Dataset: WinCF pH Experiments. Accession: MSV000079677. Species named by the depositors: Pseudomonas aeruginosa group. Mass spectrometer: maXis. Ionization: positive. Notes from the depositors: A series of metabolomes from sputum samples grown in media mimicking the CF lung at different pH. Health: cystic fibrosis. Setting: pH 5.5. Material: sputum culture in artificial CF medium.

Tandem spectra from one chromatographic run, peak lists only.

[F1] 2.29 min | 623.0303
> 30 %	272.0392; 344.7627; 345.1134; 346.8105; 349.9530; 381.0437; 443.8331; 444.9897; 451.8635; 455.9800; 474.5793; 476.9944; 477.9937; 494.9159; 505.8633; 508.8452; 539.9949; 547.2589

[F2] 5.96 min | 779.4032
5–30 %	102.0509; 119.0844; 181.1557; 184.0690; 187.0896; 251.1552; 261.0224; 278.2183; 298.2721; 304.2305; 321.2358; 364.1812; 374.0879; 398.1896; 491.1472; 643.5585
> 30 %	303.2307; 437.1914

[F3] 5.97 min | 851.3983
≤ 5 %	161.1299; 164.0091; 284.8791; 291.9411; 292.3047; 312.0184; 340.9279; 389.2285; 443.9299; 532.1087; 577.1100; 634.5987; 808.9916
5–30 %	415.2179; 423.1815; 439.1981
> 30 %	437.1946; 438.1967

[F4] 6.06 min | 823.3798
5–30 %	133.0627; 147.1163; 172.9017; 186.0756; 199.1715; 225.0888; 238.9550; 318.2999; 362.0980; 366.1376; 409.1787; 410.1808; 420.7981; 437.2900; 439.1613; 440.2021
> 30 %	437.1929; 438.2002

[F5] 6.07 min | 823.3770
5–30 %	184.0694; 186.0850; 279.1941; 317.1696; 345.1694; 364.0600; 369.1487; 406.2906; 409.1730; 410.1810; 437.2537; 439.2021; 439.8518; 453.1783; 611.2377; 733.3668
> 30 %	437.1938; 438.1997

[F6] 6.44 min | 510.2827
5–30 %	95.0871; 96.1094; 98.9817; 118.0864; 123.1137; 163.1469; 184.0729; 211.0849; 227.1392; 233.2221; 242.9755; 249.1431; 251.2340; 262.1026; 339.2672; 373.2271; 461.8143
> 30 %	325.2768

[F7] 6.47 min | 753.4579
5–30 %	97.9914; 105.1078; 136.0719; 209.1160; 214.1487; 335.2252; 337.1055; 337.2297; 338.2100; 339.8644; 340.2534; 427.7297; 430.0227; 447.9724; 478.3027
> 30 %	339.2527; 437.1953; 438.1968

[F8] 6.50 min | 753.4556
5–30 %	135.1159; 147.1090; 154.9774; 244.8880; 336.2206; 337.1078; 337.2028; 337.2367; 339.1700; 351.1929; 362.2984; 438.1940; 439.2057; 483.2366; 617.2331; 719.2828
> 30 %	339.2505; 437.1952

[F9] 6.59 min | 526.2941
5–30 %	95.0821; 98.9817; 125.1289; 136.1343; 175.0804; 178.0943; 192.1781; 238.1563; 247.2513; 254.0742; 297.9388; 339.4180; 340.2900; 373.1575; 386.2844; 387.2838
> 30 %	135.1180; 339.2893

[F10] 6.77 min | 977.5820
5–30 %	193.0694; 314.2746; 339.2945; 340.2918; 387.2856; 437.2943; 455.2872; 456.3141; 496.3419; 518.3190; 521.2786; 523.3632; 838.6181
> 30 %	184.0724; 313.2729; 436.2847; 454.2913; 522.3552

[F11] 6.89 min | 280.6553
5–30 %	79.0499; 80.0570; 91.0638; 95.0818; 105.0671; 109.0715; 149.1354; 150.0287; 171.1004; 181.1585; 184.0866; 195.0634; 205.1292; 205.1548; 210.9650; 245.2253; 265.2176
> 30 %	149.0237

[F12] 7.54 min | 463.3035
5–30 %	95.0502; 107.0877; 134.0826; 137.0591; 140.0753; 155.0689; 157.0804; 166.1186; 175.0121; 207.1009; 218.0466; 285.2313; 298.2685; 324.1352; 330.0851; 344.1653; 365.1794
> 30 %	463.3033

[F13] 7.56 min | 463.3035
5–30 %	111.0418; 136.0604; 140.0648; 156.0782; 158.1513; 167.0886; 184.0700; 186.0868; 193.2022; 199.0948; 213.1638; 243.1214; 270.2525; 275.2292; 337.1615; 377.1890; 391.2235
> 30 %	463.3033

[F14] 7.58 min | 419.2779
5–30 %	92.0490; 107.0455; 129.0665; 134.9958; 147.1139; 149.0296; 159.0760; 161.1306; 169.1247; 173.0952; 203.0759; 220.1506; 223.0528; 229.0055; 272.2116; 294.1463; 329.2156
> 30 %	419.2779

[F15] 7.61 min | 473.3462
5–30 %	97.0276; 104.0508; 136.0859; 147.0778; 147.1187; 149.0904; 181.1318; 193.0806; 202.0376; 232.1458; 245.1713; 275.8760; 297.0651; 305.1508; 371.3404; 455.3498; 470.0873
> 30 %	473.3463

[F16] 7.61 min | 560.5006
5–30 %	111.0907; 118.0909; 163.1448; 164.9244; 174.0984; 177.1119; 195.0218; 211.0620; 221.9742; 224.1236; 245.2367; 279.1957; 319.2255; 321.2396; 335.1246; 335.2156
> 30 %	184.0698; 560.4983

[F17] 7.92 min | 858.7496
5–30 %	185.0734; 186.0771; 204.1226; 292.2963; 321.2025; 321.2413; 322.2473; 339.2842; 419.1281; 561.5020; 561.5583; 611.3952; 624.2859; 675.6206; 676.6533; 677.6952
> 30 %	184.0713; 560.5028

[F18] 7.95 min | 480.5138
5–30 %	89.0566; 98.9937; 100.1243; 110.1019; 114.0009; 131.0503; 133.0841; 177.1154; 179.0750; 184.0705; 194.0487; 256.2596; 283.1694; 287.1957; 318.1441; 339.3153; 341.3073
> 30 %	480.5139

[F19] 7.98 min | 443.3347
5–30 %	93.0684; 118.0865; 119.0801; 122.1057; 151.1020; 180.1432; 186.0824; 217.0939; 224.2576; 234.1247; 255.1373; 257.1798; 261.1639; 293.1211; 308.3008; 349.1918; 351.1596
> 30 %	443.3366

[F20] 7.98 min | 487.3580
5–30 %	136.0604; 157.1055; 174.0590; 178.1212; 184.0750; 214.1080; 236.0968; 239.2102; 305.1571; 321.0009; 359.1801; 370.1768; 371.2944; 383.2244; 414.3640; 428.3633; 456.2144
> 30 %	487.3600

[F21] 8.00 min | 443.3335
5–30 %	98.0643; 118.0822; 141.0724; 143.9843; 151.0922; 154.1397; 185.0128; 201.0245; 209.1056; 244.1763; 270.1413; 292.2437; 316.0236; 324.2500; 337.2786; 371.3135; 405.0375
> 30 %	443.3351

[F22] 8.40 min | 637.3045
5–30 %	131.0911; 166.0989; 197.1873; 220.1387; 307.2318; 310.1672; 327.2867; 337.0175; 339.2856; 351.2674; 353.2734; 581.1282; 634.4519; 637.3060
> 30 %	393.0805; 525.1760; 581.2402; 582.2461

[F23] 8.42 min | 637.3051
5–30 %	133.0902; 179.1814; 183.0847; 184.0706; 193.1055; 295.1530; 307.1466; 321.2503; 323.1236; 337.0221; 366.2938; 526.1714; 582.2458; 603.5515
> 30 %	393.0848; 525.1776; 581.2404; 637.3038

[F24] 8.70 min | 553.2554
5–30 %	95.0813; 104.0243; 120.0909; 135.0835; 159.1201; 204.1224; 231.1230; 238.2364; 256.0937; 399.3009; 409.3632; 419.1958; 420.1797; 433.1114; 530.8438; 550.6259; 551.6324
> 30 %	553.2573

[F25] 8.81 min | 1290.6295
≤ 5 %	377.2358; 591.2255; 637.5519; 653.4230; 654.4400; 977.9408
5–30 %	168.0690; 581.2498; 634.6130; 639.3348; 640.3090; 655.3351; 656.3315; 660.2960
> 30 %	637.3077; 638.3071; 654.3307; 659.2860

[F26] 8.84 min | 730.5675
5–30 %	99.1143; 131.0690; 133.0852; 177.1110; 185.0751; 264.2696; 300.2940; 300.9316; 337.2662; 339.2892; 343.3172; 389.2996; 543.4899; 545.5031; 592.5714; 714.5349; 730.5656
> 30 %	184.0719

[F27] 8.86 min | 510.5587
5–30 %	89.0602; 116.0688; 124.9956; 158.9244; 175.1068; 184.0701; 230.1357; 257.2687; 283.2615; 286.3144; 287.3077; 313.0759; 323.1409; 473.1862; 492.5495; 508.5475; 508.5792
> 30 %	510.5587

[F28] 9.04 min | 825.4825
5–30 %	163.1498; 204.0811; 206.0545; 227.2052; 230.8935; 283.9907; 303.9807; 306.9805; 441.2954; 502.5041; 646.4741; 666.4839; 725.5618; 726.5703; 823.4734; 825.4830
> 30 %	184.0724; 305.9793

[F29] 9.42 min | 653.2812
5–30 %	132.0960; 184.0724; 253.2723; 265.2711; 266.2929; 282.2780; 284.2785; 286.3064; 311.2636; 329.0969; 485.0883; 541.1581; 543.1513; 597.2193; 599.2241; 616.5994; 653.2802
> 30 %	264.2674

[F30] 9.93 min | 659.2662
5–30 %	213.1589; 215.1393; 279.1158; 279.1487; 297.1279; 336.1769; 566.2468; 622.3173; 643.2931
> 30 %	223.0505; 271.2040; 335.1747; 453.1237; 509.1867; 510.1862; 565.2481; 621.3110; 659.2654

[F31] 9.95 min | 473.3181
5–30 %	86.0977; 91.0504; 95.0832; 122.0682; 123.0872; 147.1137; 230.0061; 249.0667; 249.1053; 250.0694; 251.0827; 362.1991; 391.2938; 408.4929; 417.2546; 418.2518
> 30 %	305.1282; 361.1926

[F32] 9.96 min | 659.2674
5–30 %	131.0387; 161.0793; 165.1106; 186.0984; 215.1414; 223.0517; 238.1504; 271.2060; 336.1876; 451.2007; 490.0066; 565.2523; 566.2513; 621.3118; 659.2626
> 30 %	335.1747; 453.1209; 509.1864

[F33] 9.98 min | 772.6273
≤ 5 %	97.0980; 98.9797; 253.2713; 593.5668; 633.5797
5–30 %	185.0727; 252.2672; 265.2674; 282.2768; 328.3190; 574.5519; 575.5596; 576.5583; 592.5670; 754.6129; 755.6233
> 30 %	184.0720; 264.2685

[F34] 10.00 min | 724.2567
5–30 %	101.0679; 137.9283; 186.0765; 361.2779; 362.2711; 469.3581; 542.4877; 605.5600; 666.4753; 667.2112; 686.2355; 720.5967; 721.6086; 722.6523
> 30 %	184.0717; 683.2339; 684.2325; 685.2318

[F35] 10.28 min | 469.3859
5–30 %	81.0702; 83.0819; 95.0869; 133.0968; 140.1128; 182.1655; 201.1284; 209.1022; 216.0403; 217.1139; 230.1536; 244.2575; 268.2977; 311.3289; 450.4945; 467.5500
> 30 %	254.2433; 469.3861

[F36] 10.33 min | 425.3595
5–30 %	77.0354; 124.0926; 125.0844; 126.0690; 130.0664; 136.0879; 143.1408; 155.1281; 156.1151; 163.1470; 173.0975; 174.0744; 198.2212; 217.1696; 226.1902; 242.2940; 345.3571
> 30 %	425.3596

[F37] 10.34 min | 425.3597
5–30 %	57.0779; 95.0851; 97.1019; 109.1004; 112.0206; 119.0886; 135.1134; 172.1783; 188.0887; 189.0960; 275.2783; 278.1186; 324.3269; 329.2152; 375.2804; 423.1403; 423.3786
> 30 %	425.3593

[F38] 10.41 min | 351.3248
5–30 %	85.0229; 85.0705; 95.0947; 107.0794; 109.0633; 116.1052; 128.1015; 149.1070; 150.1015; 172.0947; 177.1618; 195.1713; 207.1792; 225.1868; 230.1416; 304.2682
> 30 %	184.0700; 284.2944

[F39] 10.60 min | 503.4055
> 30 %	86.0949; 124.0853; 128.0881; 161.1172; 256.2647; 260.1655; 284.2954; 285.3018; 319.2969; 403.3806; 444.3779; 459.3227; 487.2866; 500.5155; 501.3819; 501.4212; 501.5192; 503.4067

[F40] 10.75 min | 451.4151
> 30 %	97.0764; 97.0980; 109.1048; 113.0539; 123.1136; 129.0686; 152.0831; 179.1491; 207.1752; 226.2496; 230.2503; 245.1584; 313.3221; 396.3270; 433.4065; 436.4879; 449.2054; 449.2837

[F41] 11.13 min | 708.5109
5–30 %	182.1789; 185.0760; 291.2448; 373.1037; 494.6991; 496.2746; 606.5619; 609.3965
> 30 %	184.0724; 495.2662; 551.3259; 552.3332; 607.3899; 608.3952; 663.4523; 664.4568; 665.4574; 706.7982

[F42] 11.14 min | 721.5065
5–30 %	95.0850; 106.0738; 124.0461; 145.0976; 185.0754; 261.2276; 288.1929; 289.1825; 446.3953; 447.8328; 580.5309; 608.3893; 663.4415; 664.4606; 685.4405; 719.5325
> 30 %	184.0728; 607.3894

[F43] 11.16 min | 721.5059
5–30 %	89.0564; 97.0980; 155.0143; 184.9233; 185.0747; 186.0766; 337.3474; 359.2962; 551.3239; 577.5275; 605.5499; 607.3919; 608.3982; 663.4582; 664.4514; 685.4307; 685.4890
> 30 %	184.0719

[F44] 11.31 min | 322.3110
5–30 %	99.0450; 99.0589; 110.0568; 124.0839; 131.0842; 135.0802; 148.1112; 158.0636; 166.1007; 166.1237; 177.1276; 187.1440; 236.2035; 237.1086; 279.2039; 293.1821; 320.1750
> 30 %	322.3100

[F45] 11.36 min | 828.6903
5–30 %	125.0822; 148.0845; 163.0952; 184.0997; 247.2461; 252.2662; 253.2732; 264.2703; 265.2716; 302.8275; 648.6293; 689.6479; 810.6700
> 30 %	165.1126; 166.0977; 184.0734; 630.6183; 631.6237

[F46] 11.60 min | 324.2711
5–30 %	99.0106; 100.0187; 109.0633; 112.0184; 117.0668; 119.0843; 142.0822; 145.0044; 159.0824; 188.1023; 196.1530; 219.1399; 225.1214; 230.1116; 251.0984; 265.1589; 299.1755
> 30 %	324.2728

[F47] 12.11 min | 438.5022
5–30 %	86.1005; 99.0510; 116.0497; 129.1027; 133.0994; 140.0660; 144.0463; 144.1227; 149.1340; 183.1492; 190.0980; 203.0844; 204.0600; 207.1326; 227.1453; 276.1732
> 30 %	101.0679; 438.5039

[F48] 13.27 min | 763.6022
≤ 5 %	57.0675; 113.1345; 125.0069; 138.0501; 165.1159; 183.1223; 227.0974; 422.0620; 560.4968; 625.5151
5–30 %	86.0942; 98.0564; 185.0737; 193.1856; 339.2916; 623.5062; 759.5767
> 30 %	184.0733

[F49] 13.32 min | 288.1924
5–30 %	63.0888; 83.0575; 108.0629; 125.0676; 125.0889; 126.0757; 127.0889; 149.0723; 151.0626; 165.1135; 166.1020; 211.1222; 231.1234; 243.2542; 246.1335; 288.1925
> 30 %	124.0849; 148.0851

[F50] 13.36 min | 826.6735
5–30 %	122.0572; 138.0546; 166.0980; 191.0582; 204.0979; 221.1395; 252.2730; 264.2677; 356.2883; 565.5521; 628.6045; 629.5951; 630.6084; 633.6270; 687.6205; 689.6514; 690.6570
> 30 %	184.0721

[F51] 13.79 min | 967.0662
5–30 %	431.8913; 509.0558; 604.7861; 689.3141; 714.9219; 734.5286; 740.0935; 763.6172; 776.2203; 788.1227; 789.6525; 838.6689; 842.9746; 922.1220; 923.9982; 958.6569
> 30 %	922.0079; 923.0114

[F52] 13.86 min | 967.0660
5–30 %	100.0724; 316.3801; 329.1357; 532.5667; 662.3459; 666.4757; 674.1078; 698.2098; 705.7991; 747.7220; 782.1800; 791.8160; 818.7218; 856.6213; 877.0343; 921.8798; 923.0181
> 30 %	922.0114
